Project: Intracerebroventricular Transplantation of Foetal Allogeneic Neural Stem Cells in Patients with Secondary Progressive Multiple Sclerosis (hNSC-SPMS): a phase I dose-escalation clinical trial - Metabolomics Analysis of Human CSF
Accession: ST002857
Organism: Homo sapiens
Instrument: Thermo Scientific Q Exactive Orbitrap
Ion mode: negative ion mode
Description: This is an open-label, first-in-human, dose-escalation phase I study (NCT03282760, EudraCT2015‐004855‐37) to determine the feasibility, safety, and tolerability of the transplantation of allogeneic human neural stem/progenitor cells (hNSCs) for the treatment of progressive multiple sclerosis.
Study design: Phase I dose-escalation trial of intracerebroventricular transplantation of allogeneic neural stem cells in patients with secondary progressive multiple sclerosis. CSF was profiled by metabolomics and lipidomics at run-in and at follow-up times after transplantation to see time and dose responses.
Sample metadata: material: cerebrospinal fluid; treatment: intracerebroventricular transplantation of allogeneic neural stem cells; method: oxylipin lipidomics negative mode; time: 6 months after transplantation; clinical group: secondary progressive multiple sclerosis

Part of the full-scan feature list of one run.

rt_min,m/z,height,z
5.83,238.6773,4.1e4,-
5.84,657.1586,1.9e5,-
5.84,655.0669,1.0e5,1
5.84,565.0164,4.8e4,-
5.84,659.1580,2.9e4,-
5.86,519.1036,3.1e5,1
5.86,653.0866,2.4e5,1
5.86,713.0545,5.0e4,1
5.86,159.0402,3.1e4,-
5.86,219.1247,2.2e4,-
5.86,300.0260,2.2e4,-
5.87,240.0638,9.7e4,-
5.87,658.1591,7.0e4,-
5.87,171.0555,2.2e4,-
5.87,129.0319,3.0e4,-
5.87,227.1035,2.0e4,-
5.88,779.1164,1.9e5,1
5.89,283.2643,1.8e5,1
5.89,721.1476,1.5e5,1
5.89,720.1505,1.2e5,-
5.89,752.1948,8.4e4,1
5.89,773.2065,4.7e4,-
5.89,768.1890,4.5e4,1
5.89,766.2091,4.2e4,-
5.90,719.1498,1.6e5,-
5.90,568.0892,1.1e5,-
5.90,417.0717,2.2e4,-
5.90,767.2087,3.3e4,-
5.90,466.1119,2.2e4,-
5.90,210.0879,2.1e4,-
5.90,713.1474,2.1e4,-
5.91,667.1418,8.1e4,-
5.91,563.1297,5.5e4,1
5.91,397.3321,2.8e4,-
5.91,115.0136,2.9e4,-
5.91,227.1034,2.4e4,-
5.91,220.0723,2.3e4,-
5.91,156.0194,2.2e4,-
5.92,449.3127,4.1e4,-
5.93,165.2610,2.3e4,-
5.93,234.0881,2.7e4,-
5.95,491.3595,5.1e4,1
5.95,425.3639,3.7e4,-
5.96,563.4684,7.6e4,-
5.97,465.3045,6.9e4,1
5.97,134.0110,2.4e4,-
5.97,315.0585,2.3e4,-
5.98,781.5477,4.0e4,-
5.98,795.5635,4.5e4,-
5.98,473.3999,2.9e4,-
5.98,200.0931,2.0e4,-
5.99,769.5476,3.6e4,-
6.00,115.0136,2.6e4,-
6.00,205.0614,2.3e4,-
6.00,153.0295,2.0e4,-
6.00,108.0078,2.5e4,-
6.02,115.9194,3.4e4,-
6.02,198.0415,2.6e4,-
6.02,228.0776,2.3e4,-
6.04,170.1177,2.2e4,-
6.04,497.0929,3.2e4,-
6.04,422.1909,2.4e4,-
6.05,202.0729,2.4e4,-
6.05,189.0411,2.3e4,-
6.05,196.0511,2.1e4,-
6.06,294.1461,2.5e4,-
6.06,193.0725,2.1e4,-
6.06,151.0613,3.2e4,-
6.06,200.0460,2.6e4,-
6.06,175.0697,2.5e4,-
6.06,256.1302,2.5e4,-
6.06,212.1036,2.2e4,-
6.07,226.0983,2.0e4,-
6.08,203.0569,3.0e4,-
6.08,223.3755,2.7e4,-
6.08,165.2609,2.5e4,-
6.08,239.4449,2.0e4,-
6.08,211.0729,2.5e4,-
6.09,143.0477,2.5e4,-
6.09,122.0110,2.4e4,-
6.09,511.2340,2.3e4,-
6.09,114.0741,2.1e4,-
6.09,145.0587,2.2e4,-
6.09,225.1605,2.1e4,-
6.10,226.1194,2.5e4,-
6.10,172.0382,2.2e4,-
6.11,254.1047,2.2e4,-
6.12,618.4775,5.7e4,-
6.13,267.1354,2.4e4,-
6.13,174.0412,2.2e4,-
6.13,253.1194,2.7e4,-
6.13,141.0546,2.3e4,-
6.13,186.0303,2.3e4,-
6.13,112.0755,2.2e4,-
6.14,191.0568,2.5e4,-
6.14,141.0297,2.4e4,-
6.14,177.0410,2.1e4,-
6.15,180.0561,2.4e4,-
6.16,265.1558,2.5e4,-
6.16,225.1604,2.3e4,-
6.16,202.0729,2.3e4,-
6.16,117.0081,2.2e4,-
6.17,168.0194,2.3e4,-
6.17,198.1241,2.2e4,-
6.17,215.0569,2.1e4,-
6.17,192.0848,2.2e4,-
6.17,161.0539,2.1e4,-
6.17,128.0117,2.0e4,-
6.18,185.0713,2.5e4,-
6.19,226.0982,2.0e4,-
6.20,196.0721,2.6e4,-
6.20,145.0586,2.5e4,-
6.20,126.0185,2.5e4,-
6.20,186.0414,2.2e4,-
6.20,209.0827,2.2e4,-
6.20,214.1085,2.1e4,-
6.20,233.0928,2.1e4,-
6.22,196.0511,2.8e4,-
6.22,511.2339,2.7e4,-
6.22,156.0194,2.6e4,-
6.22,174.0412,2.2e4,-
6.22,287.1516,2.1e4,-
6.22,226.0730,2.7e4,-
6.22,179.0454,2.6e4,-
6.22,435.0824,2.2e4,-
6.22,225.0887,2.1e4,-
6.23,248.1041,2.2e4,-
6.26,208.0974,2.5e4,-
6.26,272.1507,2.4e4,-
6.26,202.1079,2.3e4,-
6.26,155.0897,2.3e4,-
6.27,115.0136,2.5e4,-
6.27,228.0776,2.5e4,-
6.27,256.1302,2.3e4,-
6.27,201.1028,2.2e4,-
6.27,267.1354,2.0e4,-
6.28,172.0382,2.5e4,-
6.28,213.1240,2.2e4,-
6.28,117.0082,2.1e4,-
6.28,212.1036,2.1e4,-
6.28,263.1404,2.0e4,-
6.29,214.1085,2.1e4,-
6.29,160.0616,2.5e4,-
6.30,248.1041,2.2e4,-
6.31,205.0614,2.4e4,-
6.31,120.0079,2.2e4,-
6.31,108.0078,2.1e4,-
6.31,119.0432,2.5e4,-
6.31,202.0729,2.5e4,-
6.31,242.0934,2.2e4,-
6.31,170.1177,2.2e4,-
6.31,128.0117,2.2e4,-
6.31,209.0829,2.1e4,-
6.32,233.1292,2.6e4,-
6.32,163.0697,2.5e4,-
6.32,214.0617,2.5e4,-
6.32,224.0935,2.2e4,-
6.32,132.0321,2.2e4,-
6.32,113.0231,2.1e4,-
6.32,196.0511,2.0e4,-
6.33,148.0585,2.4e4,-
6.33,168.0194,2.3e4,-
6.33,258.1356,2.2e4,-
6.34,156.0194,2.8e4,-
6.34,160.0700,2.7e4,-
6.35,265.1558,2.7e4,-
6.35,112.0755,2.4e4,-
6.35,144.0655,2.8e4,-
6.36,170.1177,2.1e4,-
6.36,267.1353,2.1e4,-
6.37,263.1403,2.5e4,-
6.37,159.0399,2.3e4,-
6.37,218.1046,2.1e4,-
6.37,201.1028,2.0e4,-
6.37,213.1240,2.2e4,-
6.37,189.0853,2.2e4,-
6.37,114.0741,2.2e4,-
6.39,141.0297,2.6e4,-
6.39,225.1605,2.4e4,-
6.41,511.2338,2.4e4,-
6.42,171.0431,2.4e4,-
6.42,201.0664,2.7e4,-
6.42,145.0586,2.5e4,-
6.44,176.0710,2.6e4,-
6.44,160.0617,2.2e4,-
6.44,209.0827,2.3e4,-
6.44,168.0195,2.2e4,-
6.44,193.0515,2.0e4,-
6.45,205.0614,2.8e4,-
6.45,212.1035,2.3e4,-
6.46,224.0935,2.4e4,-
6.46,233.0929,2.0e4,-
6.46,225.0885,2.4e4,-
6.46,171.0191,2.0e4,-
6.47,191.0568,2.8e4,-
6.47,193.0725,2.6e4,-
6.47,196.0511,2.3e4,-
6.47,223.0729,2.3e4,-
6.47,215.0823,2.1e4,-
6.48,186.0302,2.3e4,-
